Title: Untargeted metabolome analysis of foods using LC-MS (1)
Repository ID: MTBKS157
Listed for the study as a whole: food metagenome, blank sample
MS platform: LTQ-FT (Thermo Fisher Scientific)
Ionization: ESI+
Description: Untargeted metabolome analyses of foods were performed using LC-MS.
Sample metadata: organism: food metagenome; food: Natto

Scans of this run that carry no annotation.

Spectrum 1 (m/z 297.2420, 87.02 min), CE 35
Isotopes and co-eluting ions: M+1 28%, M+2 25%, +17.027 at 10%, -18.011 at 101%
mass_to_charge <- c(197.146, 209.125, 211.086, 221.140, 237.237, 239.219, 243.290, 251.234, 261.204, 279.250)
rel <- c(5, 3, 5, 3, 4, 13, 4, 4, 5, 100)

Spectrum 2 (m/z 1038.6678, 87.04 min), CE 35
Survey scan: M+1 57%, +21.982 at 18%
mass_to_charge <- c(441.137, 580.338, 679.325, 685.558, 794.490, 889.551, 907.516, 925.693, 1002.560, 1020.583)
rel <- c(7, 6, 6, 96, 9, 13, 13, 12, 17, 100)

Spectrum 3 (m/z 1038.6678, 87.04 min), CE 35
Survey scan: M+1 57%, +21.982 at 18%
mass_to_charge <- c(537.862, 651.357, 662.466, 685.603, 686.466, 687.587, 890.527, 909.196, 1020.626, 1022.535)
rel <- c(10, 13, 11, 10, 32, 25, 15, 30, 14, 100)

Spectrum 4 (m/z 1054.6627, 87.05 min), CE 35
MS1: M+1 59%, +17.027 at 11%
mass_to_charge <- c(575.401, 667.365, 697.474, 812.177, 917.545, 937.526, 1008.511, 1011.481, 1012.287, 1038.579)
rel <- c(40, 11, 14, 36, 24, 81, 100, 28, 42, 82)

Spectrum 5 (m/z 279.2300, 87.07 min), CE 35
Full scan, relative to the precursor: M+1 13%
mass_to_charge <- c(123.003, 136.950, 165.082, 179.084, 187.217, 195.086, 209.158, 223.285, 243.234, 261.254)
rel <- c(13, 14, 17, 13, 14, 20, 30, 28, 65, 100)

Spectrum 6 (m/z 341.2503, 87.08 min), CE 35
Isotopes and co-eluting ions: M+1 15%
mass_to_charge <- c(187.224, 247.227, 299.351, 305.336, 323.267)
rel <- c(3, 5, 4, 3, 100)

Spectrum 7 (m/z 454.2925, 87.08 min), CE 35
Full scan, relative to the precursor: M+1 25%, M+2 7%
mass_to_charge <- c(273.069, 313.263, 364.054, 390.798, 436.280, 445.406)
rel <- c(4, 49, 3, 3, 100, 4)

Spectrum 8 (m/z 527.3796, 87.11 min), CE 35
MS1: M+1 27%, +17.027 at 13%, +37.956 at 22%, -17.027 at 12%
mass_to_charge <- c(325.094, 367.941, 388.751, 396.188, 413.968, 492.122, 509.259)
rel <- c(8, 7, 4, 100, 5, 3, 22)

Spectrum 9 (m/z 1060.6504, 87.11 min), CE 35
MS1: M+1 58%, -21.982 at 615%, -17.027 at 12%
mass_to_charge <- c(463.276, 707.597, 708.599, 816.563, 817.619, 947.615, 948.715, 1033.678, 1042.863, 1043.730)
rel <- c(23, 51, 34, 82, 100, 23, 45, 22, 21, 33)

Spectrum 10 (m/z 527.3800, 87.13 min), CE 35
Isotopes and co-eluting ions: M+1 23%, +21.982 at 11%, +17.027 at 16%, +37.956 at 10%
mass_to_charge <- c(325.229, 367.989, 396.204, 509.208)
rel <- c(4, 10, 100, 27)

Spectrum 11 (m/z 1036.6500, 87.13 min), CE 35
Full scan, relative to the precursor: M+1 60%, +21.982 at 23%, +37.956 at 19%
mass_to_charge <- c(410.988, 501.253, 596.380, 685.386, 878.506, 887.793, 905.370, 966.099, 1000.272, 1018.769)
rel <- c(24, 38, 52, 79, 34, 34, 20, 42, 16, 100)

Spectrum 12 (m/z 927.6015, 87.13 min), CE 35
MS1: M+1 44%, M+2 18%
mass_to_charge <- c(265.024, 393.181, 572.555, 582.492, 681.424, 702.390, 736.630, 848.844, 909.018, 909.767)
rel <- c(55, 39, 50, 20, 67, 43, 16, 18, 59, 100)

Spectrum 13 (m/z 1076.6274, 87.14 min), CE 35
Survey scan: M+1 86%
mass_to_charge <- c(707.798, 723.439, 724.484, 832.522, 833.589, 850.493, 906.866, 963.700, 1005.390, 1059.800)
rel <- c(14, 19, 14, 100, 77, 13, 13, 13, 12, 38)

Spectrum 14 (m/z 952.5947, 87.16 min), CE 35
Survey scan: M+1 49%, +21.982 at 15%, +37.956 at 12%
mass_to_charge <- c(395.287, 512.491, 611.241, 667.572, 685.545, 726.515, 793.475, 821.523, 839.238, 934.571)
rel <- c(5, 6, 8, 10, 100, 12, 8, 23, 14, 52)

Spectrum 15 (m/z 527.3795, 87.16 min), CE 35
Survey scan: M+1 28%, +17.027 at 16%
mass_to_charge <- c(325.344, 368.269, 396.158, 505.400, 509.318)
rel <- c(7, 6, 100, 3, 45)

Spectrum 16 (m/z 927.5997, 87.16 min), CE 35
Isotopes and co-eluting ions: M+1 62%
mass_to_charge <- c(430.379, 572.215, 579.773, 642.639, 681.313, 813.705, 840.756, 867.447, 897.874, 910.628)
rel <- c(22, 71, 26, 29, 100, 34, 23, 45, 43, 36)

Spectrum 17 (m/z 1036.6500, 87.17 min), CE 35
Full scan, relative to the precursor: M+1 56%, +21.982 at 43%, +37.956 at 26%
mass_to_charge <- c(441.435, 622.127, 685.542, 790.627, 791.960, 808.459, 905.437, 906.450, 923.377, 1018.639)
rel <- c(22, 9, 100, 22, 16, 10, 34, 10, 21, 49)

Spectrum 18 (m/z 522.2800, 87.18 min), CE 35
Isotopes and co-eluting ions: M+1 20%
mass_to_charge <- c(184.051, 263.263, 337.323, 417.099, 503.653, 504.366)
rel <- c(6, 5, 18, 6, 16, 100)

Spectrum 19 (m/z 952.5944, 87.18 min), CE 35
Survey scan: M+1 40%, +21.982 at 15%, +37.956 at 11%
mass_to_charge <- c(441.189, 512.272, 685.510, 724.357, 768.856, 803.543, 821.610, 839.640, 898.568, 934.649)
rel <- c(11, 10, 100, 19, 18, 15, 27, 24, 18, 29)

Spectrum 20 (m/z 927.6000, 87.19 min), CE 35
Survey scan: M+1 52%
mass_to_charge <- c(596.408, 671.712, 713.097, 718.641, 746.390, 771.704, 787.574, 795.296, 797.684, 908.741)
rel <- c(39, 44, 24, 100, 92, 48, 36, 35, 40, 34)

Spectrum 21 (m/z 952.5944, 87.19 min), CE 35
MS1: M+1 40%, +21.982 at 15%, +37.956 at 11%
mass_to_charge <- c(668.416, 685.405, 686.515, 724.682, 794.225, 822.401, 839.515, 840.493, 934.588, 935.508)
rel <- c(8, 64, 100, 9, 8, 15, 11, 20, 17, 62)

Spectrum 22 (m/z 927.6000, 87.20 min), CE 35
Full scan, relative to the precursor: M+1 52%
mass_to_charge <- c(409.496, 501.270, 583.174, 681.349, 682.543, 802.176, 812.527, 825.658, 910.774, 914.471)
rel <- c(22, 24, 16, 11, 100, 9, 10, 13, 44, 32)

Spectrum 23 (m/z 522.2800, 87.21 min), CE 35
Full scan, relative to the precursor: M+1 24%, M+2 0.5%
mass_to_charge <- c(184.071, 263.266, 337.344, 417.281, 504.166)
rel <- c(5, 5, 16, 4, 100)

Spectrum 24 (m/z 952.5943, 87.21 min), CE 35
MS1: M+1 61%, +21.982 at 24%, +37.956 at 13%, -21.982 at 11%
mass_to_charge <- c(512.218, 554.287, 611.235, 667.518, 685.498, 724.467, 793.042, 821.535, 839.573, 934.552)
rel <- c(8, 11, 11, 7, 100, 7, 7, 18, 12, 35)

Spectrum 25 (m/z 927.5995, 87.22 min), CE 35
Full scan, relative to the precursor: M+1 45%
mass_to_charge <- c(385.125, 413.736, 573.451, 582.477, 621.342, 681.430, 801.819, 831.689, 910.456, 916.754)
rel <- c(43, 47, 53, 49, 48, 52, 45, 37, 100, 59)

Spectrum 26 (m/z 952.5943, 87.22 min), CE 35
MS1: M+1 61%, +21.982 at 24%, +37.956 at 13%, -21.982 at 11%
mass_to_charge <- c(441.361, 554.538, 667.604, 685.462, 686.401, 794.653, 822.531, 840.483, 934.581, 935.575)
rel <- c(11, 10, 11, 68, 100, 12, 16, 18, 19, 48)

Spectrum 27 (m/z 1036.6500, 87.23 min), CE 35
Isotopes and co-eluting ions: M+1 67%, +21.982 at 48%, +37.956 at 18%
mass_to_charge <- c(483.319, 536.503, 596.050, 685.430, 693.335, 746.336, 873.964, 905.658, 1000.845, 1018.782)
rel <- c(14, 26, 13, 100, 18, 23, 13, 10, 21, 60)

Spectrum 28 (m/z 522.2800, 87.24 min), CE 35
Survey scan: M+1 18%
mass_to_charge <- c(184.068, 263.184, 337.363, 417.188, 504.288)
rel <- c(9, 6, 26, 8, 100)

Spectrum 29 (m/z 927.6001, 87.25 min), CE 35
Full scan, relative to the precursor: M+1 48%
mass_to_charge <- c(484.583, 600.343, 681.352, 682.310, 769.337, 775.008, 798.341, 850.647, 869.491, 910.708)
rel <- c(49, 88, 86, 51, 44, 61, 52, 34, 34, 100)

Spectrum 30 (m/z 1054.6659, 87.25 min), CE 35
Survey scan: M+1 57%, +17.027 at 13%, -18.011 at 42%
mass_to_charge <- c(314.671, 575.314, 824.569, 826.282, 962.384, 992.640, 1018.358, 1036.313, 1037.060)
rel <- c(49, 14, 19, 46, 28, 49, 100, 76, 53)
